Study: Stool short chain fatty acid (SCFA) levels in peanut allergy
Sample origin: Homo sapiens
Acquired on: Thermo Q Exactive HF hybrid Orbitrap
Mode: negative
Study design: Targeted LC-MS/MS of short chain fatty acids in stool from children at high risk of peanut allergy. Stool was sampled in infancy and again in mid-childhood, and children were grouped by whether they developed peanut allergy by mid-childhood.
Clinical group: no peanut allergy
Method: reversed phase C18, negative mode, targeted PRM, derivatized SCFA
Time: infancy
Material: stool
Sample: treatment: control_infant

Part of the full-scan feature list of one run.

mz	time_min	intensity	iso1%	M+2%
244.9604	6.50	5.0e3	-	-
270.9488	6.50	6.0e3	-	-
178.9935	6.50	5.2e3	-	-
228.9941	6.50	5.0e3	-	-
174.0015	6.51	9.5e3	-	-
323.1002	6.52	7.6e3	-	-
315.0952	6.52	6.3e3	-	-
329.8388	6.52	5.6e3	-	-
173.1178	6.52	5.4e3	-	-
182.9212	6.52	1.2e4	-	-
277.0945	6.52	6.5e3	-	-
309.8800	6.52	6.0e3	-	-
163.0393	6.52	5.6e3	-	-
252.0991	6.53	3.1e4	17	-
369.9060	6.53	1.2e4	-	-
294.0737	6.53	6.8e3	-	-
340.0903	6.53	6.2e3	-	-
422.9455	6.53	5.5e3	-	-
240.9248	6.53	5.2e3	-	-
199.0972	6.53	5.1e3	-	-
334.0662	6.53	5.0e3	-	-
206.0569	6.54	1.2e4	-	-
187.8731	6.54	5.0e3	-	-
266.0786	6.54	2.3e4	-	-
243.0114	6.54	7.2e3	-	-
348.1682	6.54	6.8e3	-	-
482.8780	6.54	6.6e3	-	-
207.9843	6.54	5.6e3	-	-
334.8810	6.54	5.2e3	-	-
174.9964	6.55	2.4e4	-	-
181.0161	6.55	1.2e4	-	-
298.1048	6.55	1.2e4	-	-
182.9211	6.55	1.1e4	-	-
165.9299	6.55	6.4e3	-	-
336.0414	6.55	7.8e3	-	-
158.8923	6.55	5.8e3	-	-
276.9225	6.55	5.6e3	-	-
231.9555	6.55	5.4e3	-	-
179.0344	6.56	8.3e3	-	-
171.1021	6.56	7.5e3	-	-
411.8554	6.56	6.1e3	-	-
215.0097	6.56	2.1e4	-	-
259.9196	6.57	5.3e3	-	-
193.9318	6.57	5.1e3	-	-
415.8673	6.57	5.4e3	-	-
295.9057	6.57	5.4e3	-	-
342.1311	6.57	1.5e4	-	-
166.0138	6.57	6.1e3	-	-
291.8654	6.57	5.6e3	-	-
388.1369	6.58	1.0e4	-	-
199.8990	6.58	9.8e3	-	-
378.1079	6.58	6.8e3	-	-
250.0835	6.58	9.6e3	-	-
405.1271	6.58	6.5e3	-	-
310.0508	6.59	2.1e4	-	-
185.9156	6.59	6.1e3	-	-
199.0584	6.59	5.4e3	-	-
174.9150	6.60	2.0e4	-	-
308.0529	6.60	6.5e3	-	-
306.0711	6.60	2.1e4	-	-
334.9744	6.60	1.2e4	-	-
336.9723	6.60	1.1e4	-	-
199.8991	6.60	9.5e3	-	-
400.9099	6.60	7.5e3	-	-
352.0768	6.60	5.9e3	-	-
276.0574	6.60	5.3e3	-	-
274.0605	6.61	1.1e4	-	-
429.8601	6.61	1.0e4	-	-
315.8642	6.61	6.9e3	-	-
380.9233	6.61	6.6e3	-	-
344.9795	6.61	5.2e3	-	-
301.0794	6.61	3.4e4	-	-
294.9152	6.61	5.5e3	-	-
337.1159	6.61	2.1e4	-	-
261.8512	6.61	1.1e4	-	-
341.9061	6.61	5.5e3	-	-
160.9147	6.61	5.4e3	-	-
189.0528	6.62	6.4e3	-	-
339.9093	6.62	8.5e3	-	-
267.8871	6.62	6.5e3	-	-
239.1289	6.63	5.2e3	-	-
174.9973	6.63	2.2e4	-	-
182.9212	6.63	1.1e4	-	-
199.8992	6.63	9.0e3	-	-
216.9370	6.63	5.2e3	-	-
222.9061	6.64	5.1e3	-	-
299.1153	6.64	3.5e4	14	-
255.0109	6.64	1.2e4	-	-
247.9627	6.64	7.8e3	-	-
161.8933	6.64	6.7e3	-	-
280.0942	6.64	6.3e3	-	-
411.8553	6.64	5.5e3	-	-
333.8954	6.65	8.1e3	-	-
325.9068	6.65	7.3e3	-	-
211.0461	6.65	3.0e4	-	-
299.9348	6.65	1.2e4	-	-
377.9512	6.65	1.1e4	-	-
281.0103	6.65	9.4e3	-	-
359.9464	6.65	7.5e3	-	-
248.8915	6.65	5.4e3	-	-
300.9858	6.66	5.5e3	-	-
266.1149	6.67	2.7e4	-	-
199.8992	6.67	1.1e4	-	-
315.0952	6.67	9.4e3	-	-
196.9465	6.67	9.2e3	-	-
253.1026	6.68	7.9e3	-	-
181.0152	6.68	1.2e4	-	-
182.9210	6.68	8.2e3	-	-
329.1107	6.68	5.9e3	-	-
317.8925	6.68	5.8e3	-	-
298.8877	6.68	5.5e3	-	-
199.0972	6.68	5.1e3	-	-
448.2195	6.68	1.1e4	-	-
242.8762	6.68	7.3e3	-	-
296.0891	6.68	7.1e3	-	-
385.2238	6.69	2.2e4	-	-
297.0480	6.69	1.2e4	-	-
422.2086	6.69	1.2e4	-	-
365.8893	6.69	1.0e4	-	-
280.9385	6.69	7.9e3	-	-
422.9455	6.69	5.4e3	-	-
354.8962	6.69	5.2e3	-	-
190.9468	6.69	5.2e3	-	-
355.8937	6.69	5.1e3	-	-
268.8687	6.69	5.0e3	-	-
449.2276	6.69	2.7e4	-	-
432.2371	6.69	1.8e4	21	-
386.2323	6.69	1.2e4	-	-
249.0316	6.69	7.9e3	-	-
278.9714	6.69	6.8e3	-	-
224.8828	6.69	5.6e3	-	-
377.8442	6.69	5.2e3	-	-
280.0578	6.70	3.2e4	-	-
174.9140	6.70	2.5e4	-	-
174.9978	6.70	1.3e4	-	-
270.0291	6.70	1.1e4	-	-
235.0493	6.70	1.0e4	-	-
173.1178	6.70	5.5e3	-	-
271.0504	6.70	5.3e3	-	-
235.8616	6.70	1.2e4	-	-
248.8907	6.70	5.4e3	-	-
158.8923	6.71	5.3e3	-	-
238.0469	6.71	1.1e4	-	-
360.2398	6.71	6.5e3	-	-
164.8948	6.71	5.4e3	-	-
162.8383	6.72	5.5e3	-	-
441.8932	6.72	5.1e3	-	-
364.1569	6.72	1.0e4	-	-
199.8988	6.73	9.8e3	-	-
443.8316	6.73	6.1e3	-	-
427.1524	6.73	1.2e4	-	-
182.9211	6.73	9.0e3	-	-
447.9100	6.73	8.0e3	-	-
195.0601	6.73	5.7e3	-	-
212.0199	6.74	3.1e4	-	-
167.0707	6.74	6.1e3	-	-
416.8474	6.74	5.5e3	-	-
278.1149	6.74	8.0e3	-	-
365.8893	6.75	1.1e4	-	-
154.0137	6.75	2.1e4	-	-
182.9209	6.75	8.9e3	-	-
292.1308	6.76	3.0e4	-	-
307.1416	6.76	2.5e4	-	-
292.8707	6.76	5.7e3	-	-
209.0793	6.77	2.8e4	-	-
319.1052	6.77	1.3e4	-	-
355.1265	6.77	1.2e4	-	-
323.9386	6.77	5.3e3	-	-
199.8991	6.77	9.7e3	-	-
293.1342	6.77	5.4e3	-	-
305.0896	6.78	6.1e3	-	-
171.0194	6.78	5.9e3	-	-
337.1159	6.78	3.2e4	19	-
325.8626	6.78	8.1e3	-	-
196.8846	6.78	5.9e3	-	-
288.9149	6.78	5.2e3	-	-
256.9373	6.78	5.0e3	-	-
314.8744	6.79	9.8e3	-	-
400.1115	6.79	8.3e3	-	-
335.1003	6.79	7.5e3	-	-
189.9207	6.79	5.3e3	-	-
378.1789	6.79	5.3e3	-	-
180.8128	6.79	5.0e3	-	-
174.9960	6.79	2.4e4	-	-
235.9897	6.79	1.2e4	-	-
182.9211	6.79	1.1e4	-	-
334.8810	6.79	6.4e3	-	-
290.8738	6.79	6.3e3	-	-
316.0942	6.79	6.2e3	-	-
380.9235	6.79	5.6e3	-	-
423.8437	6.79	5.5e3	-	-
243.0100	6.80	7.3e3	-	-
174.9159	6.80	6.9e3	-	-
333.8952	6.80	6.4e3	-	-
487.1704	6.81	9.0e3	-	-
360.1399	6.81	2.3e4	31	-
396.8824	6.81	6.1e3	-	-
420.1168	6.82	3.4e4	22	-
425.1087	6.82	2.4e4	27	-
393.0978	6.82	1.9e4	-	-
